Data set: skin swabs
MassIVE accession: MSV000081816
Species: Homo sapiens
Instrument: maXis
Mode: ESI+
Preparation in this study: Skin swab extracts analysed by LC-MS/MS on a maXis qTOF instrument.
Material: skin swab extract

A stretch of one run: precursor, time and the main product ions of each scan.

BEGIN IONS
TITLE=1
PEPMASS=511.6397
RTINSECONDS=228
89.0584 16
89.0866 11
131.0684 24
133.0821 69
147.1018 14
155.0958 18
174.0805 12
175.0934 9
177.1103 100
188.1015 34
199.0940 18
199.1272 20
213.1591 10
215.1234 21
218.0501 13
221.1402 15
243.1485 39
247.1919 10
283.1770 20
309.1998 11
337.0746 14
371.2251 15
375.2160 10
378.2090 14
397.2477 10
415.2509 11
415.8752 11
435.1059 10
440.2938 10
457.7883 12
488.1317 11
496.2228 11
501.7789 9
501.8318 10
506.2780 12
509.8210 9
END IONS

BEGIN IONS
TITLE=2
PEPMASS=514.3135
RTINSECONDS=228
77.0567 16
89.0579 29
124.0784 27
131.0648 16
131.1029 8
133.0851 100
134.0822 10
146.0896 13
161.1105 15
178.1123 14
199.1246 29
210.1086 19
222.1448 14
243.1471 28
271.0227 15
272.0772 13
276.0316 10
277.1403 11
283.1461 12
285.1725 14
309.8561 11
325.6930 8
332.8331 8
337.1357 14
341.1859 11
353.2259 8
359.0899 10
367.0794 9
373.2283 9
400.2511 8
421.8724 13
443.1508 10
446.9336 9
466.9369 13
497.2941 13
512.2991 11
END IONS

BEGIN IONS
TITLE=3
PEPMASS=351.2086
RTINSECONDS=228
103.0646 8
157.0978 7
172.1261 10
173.1282 7
177.1146 7
178.0907 8
179.1086 9
197.1141 8
216.1441 7
225.1539 6
227.1491 9
239.1436 6
269.1895 6
270.1818 6
275.1597 6
283.0888 11
285.1882 6
287.1967 14
288.1554 6
288.2048 12
303.1996 7
304.1617 7
305.0403 10
305.2206 6
306.2048 9
306.2661 7
312.7635 8
313.0196 7
315.1907 13
332.1898 11
333.2053 56
334.2058 17
343.1544 8
349.1841 10
349.2675 6
351.2125 100
END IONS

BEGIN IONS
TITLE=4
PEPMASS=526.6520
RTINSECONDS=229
89.0595 39
133.0881 56
134.0891 40
155.0969 100
157.0974 15
177.1085 88
210.1166 47
221.1330 64
232.1327 23
239.1447 17
263.1584 17
265.1601 31
276.1481 24
282.1704 19
288.1820 18
289.1551 14
291.0784 17
293.1457 16
297.1371 17
309.1905 20
333.1166 16
333.1376 18
385.2573 16
397.2371 18
403.0676 16
437.2209 17
446.1164 17
455.2455 20
484.2953 16
490.1462 20
490.3373 31
490.7354 20
494.2491 14
504.3175 13
END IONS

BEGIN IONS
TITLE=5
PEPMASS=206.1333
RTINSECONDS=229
125.9818 100
170.1168 63
END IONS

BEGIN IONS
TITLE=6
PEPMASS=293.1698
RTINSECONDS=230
97.0996 5
151.0716 4
157.0469 7
171.1134 6
202.1742 3
211.1511 4
219.1637 5
229.1582 25
231.0892 5
247.1682 100
248.1737 11
262.0848 4
275.1557 9
277.1349 5
288.1988 4
289.1995 3
293.1705 43
END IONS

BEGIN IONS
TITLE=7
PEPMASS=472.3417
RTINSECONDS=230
116.0765 30
129.0897 23
147.0972 19
175.1307 28
193.1161 16
205.1489 35
213.1441 18
233.1705 20
265.1888 6
268.0922 17
275.1241 12
278.2319 5
300.9138 11
304.2173 22
306.1883 21
315.1455 18
325.1350 18
330.1443 17
335.2389 11
349.1498 29
352.1390 5
353.2515 16
380.2745 26
401.1349 18
405.2207 25
409.1648 36
410.1228 22
422.0912 11
425.0588 6
437.2468 12
442.9684 25
447.1324 22
451.2625 20
455.3223 100
470.3130 31
472.3438 93
END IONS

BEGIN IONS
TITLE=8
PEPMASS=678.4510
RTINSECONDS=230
115.0715 49
133.0852 100
156.0642 40
174.0509 40
191.1330 53
201.1101 45
221.1355 31
248.0458 27
253.1397 34
256.1253 23
267.1755 27
337.1225 29
345.0162 20
346.0872 37
371.2525 15
381.1077 27
386.9436 63
443.1248 33
455.1864 39
456.0751 43
472.1753 36
478.1202 28
480.2254 40
485.3334 28
491.2976 28
546.0164 34
599.0339 17
602.3478 68
602.9351 49
637.0895 37
660.3518 22
661.4235 50
665.3663 41
675.2852 28
675.3976 21
676.4545 24
END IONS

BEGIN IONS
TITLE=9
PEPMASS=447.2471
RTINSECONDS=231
89.0591 61
102.0694 68
103.0740 45
115.0760 42
133.0849 79
159.0635 62
159.1211 49
163.0907 32
193.0466 100
206.1460 31
222.0875 61
233.0676 44
237.0744 28
241.0914 11
245.1482 60
255.2522 41
303.1768 42
315.1635 47
321.2017 36
323.0668 33
338.0210 30
350.1643 44
351.1336 32
351.2630 39
367.0557 33
373.2029 33
394.1462 44
397.2459 39
411.1584 35
422.1149 33
429.0299 28
445.2353 13
END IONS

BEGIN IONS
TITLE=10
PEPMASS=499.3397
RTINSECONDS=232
101.0547 18
103.0295 12
103.0721 100
117.0852 5
139.1085 15
161.1144 26
171.0786 14
177.1085 18
189.1609 13
191.1279 21
206.0327 8
223.1511 16
233.1715 22
263.1852 35
268.1234 14
284.1800 8
288.2187 10
293.1260 9
299.1026 10
325.1992 8
358.1750 12
384.2629 22
437.1407 10
457.1150 12
458.0582 14
480.3199 10
494.1904 17
END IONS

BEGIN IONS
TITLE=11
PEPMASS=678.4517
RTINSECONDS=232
84.0404 28
86.0980 37
140.9092 25
174.1286 19
178.1014 28
183.1136 26
191.1060 36
212.0316 36
213.1216 23
221.1335 30
238.1198 22
249.1738 24
275.1125 33
307.2062 23
331.1740 37
337.1569 29
397.9646 31
424.1751 20
431.2159 23
437.2169 40
438.1907 22
439.9400 24
462.0270 28
474.9592 29
478.2707 23
482.1422 31
497.2732 21
504.3058 33
531.6528 28
627.9877 24
644.0241 24
657.3544 20
661.4363 22
675.3577 22
676.4393 25
678.4600 100
END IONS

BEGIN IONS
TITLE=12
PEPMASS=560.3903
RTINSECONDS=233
87.0424 28
89.0573 55
101.0588 30
132.9571 40
133.0847 61
177.1221 20
178.1122 19
187.0152 27
193.1104 20
221.1310 19
228.1225 21
232.1263 27
246.8146 19
263.1838 24
264.1639 22
264.1878 35
268.9465 25
287.1467 22
326.2179 15
338.8977 17
343.0873 17
355.9962 20
386.8347 23
417.9565 15
429.2110 30
461.1477 17
469.2059 18
485.3365 22
499.3069 13
514.3366 25
521.2577 17
542.3172 17
543.3683 100
544.3875 14
554.6907 42
558.3670 37
END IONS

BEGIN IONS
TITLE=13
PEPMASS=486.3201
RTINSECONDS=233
87.0410 6
89.0624 26
101.0583 18
103.0694 7
149.0223 15
175.0941 24
203.1193 18
205.1436 10
211.1130 18
215.1275 26
220.0635 18
233.1314 35
237.0714 19
239.1436 9
247.1499 16
276.1564 24
320.2068 20
335.1746 20
363.2540 10
367.2445 15
385.1254 17
411.2567 12
425.1396 15
432.8521 23
451.1188 24
455.2065 61
458.3114 19
466.2956 25
469.2133 18
469.3096 100
470.2949 46
471.3155 14
471.6872 8
476.3032 17
END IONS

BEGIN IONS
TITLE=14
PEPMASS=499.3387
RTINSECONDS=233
89.0550 20
95.0831 16
103.0762 14
119.1042 11
133.0867 18
147.1044 16
161.1149 24
162.1321 10
177.1096 16
193.0464 100
220.1807 11
237.0716 17
249.1678 9
277.8954 9
281.1005 11
307.2103 20
321.0721 13
321.2278 12
324.8803 8
325.2181 12
327.1895 12
339.2584 9
346.1253 11
365.2505 11
394.7796 10
397.2695 10
398.8128 10
409.1785 9
416.0638 8
421.2265 12
443.2549 9
461.0236 8
461.2247 12
467.2109 14
475.7973 9
491.2298 18
END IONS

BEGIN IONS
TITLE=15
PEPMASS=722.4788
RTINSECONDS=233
89.0572 29
103.0758 24
116.0772 19
133.0840 17
147.0953 22
147.1132 25
161.1136 23
186.1154 16
191.1226 20
191.1445 19
225.1621 28
233.1341 22
308.1927 20
322.9993 20
326.0113 17
337.0674 22
337.0994 24
341.2080 15
345.1659 19
351.8535 22
367.0667 25
371.1836 21
415.0328 23
417.0075 22
425.2830 18
439.2980 17
496.9498 15
508.0961 18
599.3862 22
682.8448 17
691.3735 16
698.1854 22
706.4664 19
720.4426 16
720.4841 15
722.4847 100
END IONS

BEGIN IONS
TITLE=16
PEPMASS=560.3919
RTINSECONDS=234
87.0411 6
101.0537 5
103.0401 4
133.0821 3
147.0951 5
175.1337 4
177.1108 7
191.0958 4
191.1303 6
193.1189 7
205.1374 5
217.1428 4
247.0933 4
249.1605 5
249.1906 4
298.1586 5
302.0405 4
318.7025 5
350.2018 5
365.2534 7
375.1765 3
410.2896 4
433.4690 3
434.9195 4
473.2683 4
474.2944 4
485.3202 4
502.7996 5
537.7690 4
542.2963 4
543.3788 37
543.4883 4
544.3776 9
558.3530 10
558.3902 7
560.3948 100
END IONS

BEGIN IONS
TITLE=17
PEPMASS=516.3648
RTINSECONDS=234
87.0411 14
101.0571 7
103.0717 19
117.0321 21
133.0828 12
147.0981 57
159.0979 6
171.1027 11
173.0785 19
175.0938 13
176.1323 8
199.1232 15
205.1446 15
206.1539 16
219.0963 12
225.1217 13
239.1359 9
245.1497 20
265.1571 7
291.2218 11
321.2365 36
328.1046 3
329.0442 17
336.0688 11
365.1003 10
367.0466 16
391.2915 8
423.2972 21
455.1463 19
473.2737 9
479.2311 15
499.3465 100
500.3434 24
501.3514 20
513.7007 8
514.3600 22
END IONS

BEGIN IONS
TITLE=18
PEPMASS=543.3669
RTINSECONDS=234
90.0625 29
102.0660 44
103.0711 92
117.0683 32
117.0881 39
137.0170 26
147.0869 23
150.9670 28
161.1104 29
170.1488 33
178.1131 19
205.1375 47
207.1138 23
208.0899 26
219.1182 29
219.1680 35
233.0742 29
233.1715 32
256.0911 28
264.1749 22
307.2204 26
327.1981 22
351.2184 31
354.8627 27
357.2535 23
423.2960 21
427.2892 20
428.3090 19
441.2419 33
454.9390 20
460.0051 24
467.2201 20
498.6652 24
503.2450 20
509.2708 18
543.3740 100
END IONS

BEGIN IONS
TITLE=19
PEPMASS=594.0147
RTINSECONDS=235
82.0089 15
87.0577 11
89.0571 18
89.0834 11
97.0618 11
107.0750 17
117.0855 19
124.0781 23
133.0836 100
155.0992 18
168.1119 13
177.1093 82
178.1102 17
179.0988 11
190.1197 14
199.1237 31
221.1346 51
234.1454 15
237.1350 10
239.1607 16
247.1069 18
252.1584 12
265.1604 14
289.0273 12
304.0154 13
349.1896 11
355.1905 17
397.2429 13
459.7902 10
502.1219 15
531.0153 13
573.3400 16
590.7118 10
591.3562 14
592.3569 15
592.3917 13
END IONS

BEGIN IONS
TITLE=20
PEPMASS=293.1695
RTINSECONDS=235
97.9881 4
133.0613 5
138.0001 4
148.9822 5
155.0817 8
162.1232 7
171.1190 4
173.0885 7
173.1296 6
187.1428 9
201.1629 8
205.1271 7
211.1445 6
214.1281 6
219.1732 8
227.1847 7
229.1548 14
245.1110 6
247.1681 100
248.1069 4
248.1701 27
273.9840 5
275.1764 7
275.2534 4
283.0782 6
288.1956 11
291.1563 10
293.1726 28
END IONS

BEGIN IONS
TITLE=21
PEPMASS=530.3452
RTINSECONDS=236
87.0441 20
101.0609 26
102.0625 23
131.1028 16
145.0836 15
149.0392 15
189.1107 27
192.0747 20
205.1443 18
219.1264 38
227.1053 14
233.1013 14
235.1539 16
236.0637 18
245.1824 16
259.2017 21
274.1340 8
305.9420 11
309.1825 23
329.0429 18
335.1985 16
341.2321 20
343.2162 15
354.2209 11
399.1382 14
411.1699 8
423.8946 12
435.1365 20
469.1942 23
470.9534 14
493.0915 10
505.0924 8
511.2101 9
513.3288 100
514.3391 11
528.3406 10
END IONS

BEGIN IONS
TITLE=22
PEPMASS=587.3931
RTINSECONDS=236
89.0576 37
101.0553 31
103.0576 30
103.0737 46
115.0632 47
133.0876 90
147.1019 24
177.1176 30
178.1125 26
202.1474 34
205.1333 33
220.1267 30
222.1377 39
247.1584 38
249.1617 27
251.1055 38
251.1386 33
263.1771 44
264.1829 37
297.1648 28
319.1438 45
323.1702 25
327.2055 33
354.8507 38
365.2096 45
395.2719 25
405.1830 27
413.2864 46
448.1585 25
457.1683 27
471.3317 38
488.2675 62
532.3238 36
585.2228 46
585.3137 41
587.4006 100
END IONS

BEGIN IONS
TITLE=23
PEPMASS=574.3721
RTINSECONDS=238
101.0563 33
117.0810 15
133.0823 16
133.1078 23
151.0750 16
151.0940 23
164.9261 15
175.0933 15
178.1064 18
180.9012 22
191.1257 14
226.1006 33
228.1154 28
240.1098 21
245.1550 18
249.0483 18
255.1216 18
284.1111 12
288.1614 15
328.7614 16
360.1150 15
366.8931 17
371.1753 15
377.1863 11
379.2302 15
389.2775 15
481.2676 13
496.8913 21
528.7252 33
529.1506 14
536.9276 15
539.2842 13
543.7638 15
558.3528 25
570.3135 14
574.3806 100
END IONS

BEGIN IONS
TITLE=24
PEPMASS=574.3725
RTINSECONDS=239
87.0516 19
88.0447 20
101.0639 20
117.0572 15
117.0891 15
133.0824 20
135.0748 15
181.0844 17
203.1249 16
218.0952 13
226.9695 15
233.1324 13
240.1116 14
244.0569 18
290.1930 13
295.1490 15
302.1044 20
319.1882 17
329.1225 15
337.2064 16
353.2018 13
371.1795 18
395.2660 18
414.7158 18
420.8594 18
435.2646 13
437.2099 14
445.0849 17
504.2997 15
528.1737 18
528.3354 15
560.5034 18
565.2723 15
571.2031 14
572.3419 16
574.3773 100
END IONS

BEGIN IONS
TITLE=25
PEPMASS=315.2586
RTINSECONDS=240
212.1994 100
213.2018 8
315.2601 21
END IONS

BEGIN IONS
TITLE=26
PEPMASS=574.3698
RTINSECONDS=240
87.0406 15
88.0724 14
89.0563 21
101.0540 19
118.0580 12
134.0927 19
159.0458 24
193.0475 100
194.0558 13
194.1272 19
201.1127 19
233.0657 17
237.0755 18
261.9320 13
263.1552 14
277.1683 14
292.1811 12
304.1700 24
337.2397 11
337.2696 17
355.2291 11
373.1929 11
409.1652 12
449.2299 11
458.1603 15
502.7877 9
530.8637 12
531.1212 15
542.2628 20
550.2938 19
556.3354 9
557.3590 17
560.1455 13
569.2712 13
571.3181 13
574.3743 79
END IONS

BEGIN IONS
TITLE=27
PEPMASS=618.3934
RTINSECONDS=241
87.0409 57
103.0702 62
113.0572 88
117.0515 61
155.0941 65
164.0422 61
177.1079 71
185.1380 100
219.1206 93
221.1337 83
229.1220 61
229.9219 73
241.0452 56
243.1482 65
247.1503 64
248.0819 82
248.9191 60
262.0887 79
264.9617 53
274.9293 53
281.1007 59
284.8061 58
285.9506 70
287.9561 76
289.9467 66
327.1981 71
390.1805 64
455.9482 50
470.2561 74
478.0062 87
490.3157 68
505.1382 51
541.2520 65
543.3090 57
614.1132 72
616.4043 58
END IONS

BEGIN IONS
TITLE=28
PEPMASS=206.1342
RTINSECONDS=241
125.9804 75
143.9932 77
171.9405 27
188.0211 54
188.1220 100
END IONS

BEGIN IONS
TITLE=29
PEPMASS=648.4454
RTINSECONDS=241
81.0664 16
90.0515 16
93.0393 14
101.0605 27
103.0801 16
133.0874 20
147.1080 17
177.1120 17
188.0716 22
191.1209 18
208.0981 15
211.7912 18
215.1707 14
221.1325 18
234.1825 15
235.1488 17
254.1731 17
263.1375 13
275.0935 15
289.1405 17
292.8225 14
299.0838 11
306.8598 12
365.2464 12
420.1066 13
471.2688 11
549.0519 25
570.6893 14
571.3441 14
590.2947 16
613.3377 12
625.6307 20
631.4338 21
632.3132 11
646.4453 38
648.4520 100
END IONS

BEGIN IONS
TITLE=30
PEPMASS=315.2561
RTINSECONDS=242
133.0830 27
147.1028 26
212.1937 100
214.1330 17
223.0695 17
226.1302 22
231.0973 23
257.9879 25
259.1742 18
297.1359 4
315.2608 32
END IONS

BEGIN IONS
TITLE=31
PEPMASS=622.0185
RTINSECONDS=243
89.0561 5
133.0857 13
135.0992 5
193.0466 16
195.0510 5
199.0786 5
206.9657 6
219.1771 5
227.9180 7
233.0678 5
233.1048 5
237.0809 13
274.9294 8
289.9458 9
305.1545 5
325.1317 5
326.1786 5
329.9579 7
331.9152 5
341.1523 5
369.1541 11
373.9542 7
381.1407 5
389.1948 6
415.1288 6
448.1211 5
455.9866 5
496.9942 5
513.1029 6
516.0417 8
540.0000 6
558.0227 6
590.7628 10
612.2188 10
619.3948 18
622.0275 100
END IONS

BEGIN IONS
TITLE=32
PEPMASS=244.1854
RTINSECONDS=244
111.0408 7
111.0807 5
128.1052 9
172.1208 6
173.1285 7
180.1722 11
192.1439 9
198.1821 8
207.1321 8
208.1673 11
226.1777 100
227.1062 4
227.1729 15
244.1874 17
END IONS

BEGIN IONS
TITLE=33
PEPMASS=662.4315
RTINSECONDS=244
103.0347 23
103.0730 22
133.0905 32
143.0694 22
175.0913 23
175.1318 18
193.0491 27
194.0465 39
219.1125 21
237.0666 25
241.1201 21
288.1540 20
295.1621 24
300.1512 21
306.1457 26
310.8754 19
315.1848 19
320.1068 25
321.1850 19
325.1230 21
331.1651 22
347.1995 19
351.0831 30
400.8016 24
404.0924 23
408.1883 20
441.1908 20
457.0677 21
457.1750 18
497.2261 23
551.8063 18
555.2000 20
597.3355 33
645.8980 31
656.6526 18
662.4353 100
END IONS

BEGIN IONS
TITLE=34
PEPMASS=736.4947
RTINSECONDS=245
103.0757 25
113.0564 21
133.0839 64
216.9881 16
228.1196 31
267.1740 14
274.0166 18
285.1806 17
295.0456 26
299.1508 17
300.1443 18
306.7610 26
309.1898 20
329.1639 13
341.1711 16
342.0431 14
367.1394 19
370.2418 12
371.2342 15
372.1245 14
373.1953 18
384.8770 14
414.2447 25
415.2380 14
461.2466 23
481.4702 30
485.2990 14
593.0562 24
593.1039 15
593.2260 14
597.6185 14
613.5474 26
675.4370 13
719.5034 13
734.4543 70
736.5014 100
END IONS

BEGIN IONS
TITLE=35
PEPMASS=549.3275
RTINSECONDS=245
87.0415 32
87.0620 18
89.0569 47
101.0572 15
109.0641 16
133.0833 100
146.0610 18
146.0902 18
155.0988 16
175.0932 14
177.1089 94
188.1020 15
194.0509 13
201.9715 12
203.1229 15
205.1409 12
219.1236 19
221.1346 57
222.1335 17
265.1690 32
300.1830 18
309.1964 12
317.7015 26
331.1690 17
352.2116 16
365.0937 14
371.2270 34
385.2578 18
442.7575 14
487.7776 15
491.2807 14
518.0029 14
542.2623 13
546.3665 13
547.3317 13
547.3858 13
END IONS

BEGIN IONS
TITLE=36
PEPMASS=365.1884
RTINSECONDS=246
97.0971 19
107.0811 22
147.0786 23
169.0943 24
173.0941 23
175.1448 24
197.1241 19
198.0961 18
201.1235 15
213.1250 34
215.1379 19
217.0776 24
219.1068 23
241.1529 16
248.0876 16
253.1606 18
255.1855 20
257.1502 16
260.1365 28
273.1949 16
278.1474 37
283.1156 15
283.1639 18
284.1768 17
285.1831 41
292.1224 19
301.1432 19
301.1726 21
302.1783 16
303.1993 57
317.1019 23
319.1610 19
319.1873 19
328.1425 18
329.1725 29
347.1858 100
END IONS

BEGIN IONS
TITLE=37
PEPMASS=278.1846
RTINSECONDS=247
84.0731 1
91.0507 1
105.0655 1
106.0719 1
115.0483 1
117.0672 3
129.0757 1
130.0673 1
155.0852 1
156.0841 1
165.0727 1
178.0780 2
179.0850 2
180.0907 1
191.0877 5
192.0836 1
193.0906 1
203.0850 2
204.0928 3
205.0962 2
206.1075 1
208.1182 1
218.1104 3
219.1149 1
231.1093 1
233.1317 17
234.1345 3
235.1460 1
261.1862 1
278.1880 100
END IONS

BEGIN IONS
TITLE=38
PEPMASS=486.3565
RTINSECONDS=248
80.0531 12
87.0432 12
89.0574 52
102.0669 6
117.0908 12
124.0748 17
133.0842 100
146.0916 25
149.0201 9
155.0995 13
164.1008 8
175.0975 6
177.1095 18
178.1138 15
193.0482 20
199.1233 14
200.1244 5
203.1177 5
221.1358 16
222.1406 11
232.1250 6
237.0711 5
244.1576 5
245.1317 5
265.1592 6
276.1450 6
310.2024 5
319.1165 5
326.2465 6
327.2003 12
371.2352 5
415.0234 8
447.2441 5
459.2840 5
460.2105 5
469.3337 9
END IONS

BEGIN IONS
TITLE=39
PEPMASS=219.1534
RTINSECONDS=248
109.1005 7
116.9660 3
127.1103 93
128.1198 4
145.1274 11
154.9867 3
163.0947 6
201.1464 100
201.2066 4
202.1517 21
219.1564 10
END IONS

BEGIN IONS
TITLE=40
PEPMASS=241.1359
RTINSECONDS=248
164.0745 76
194.0513 78
197.0360 100
223.1729 78
END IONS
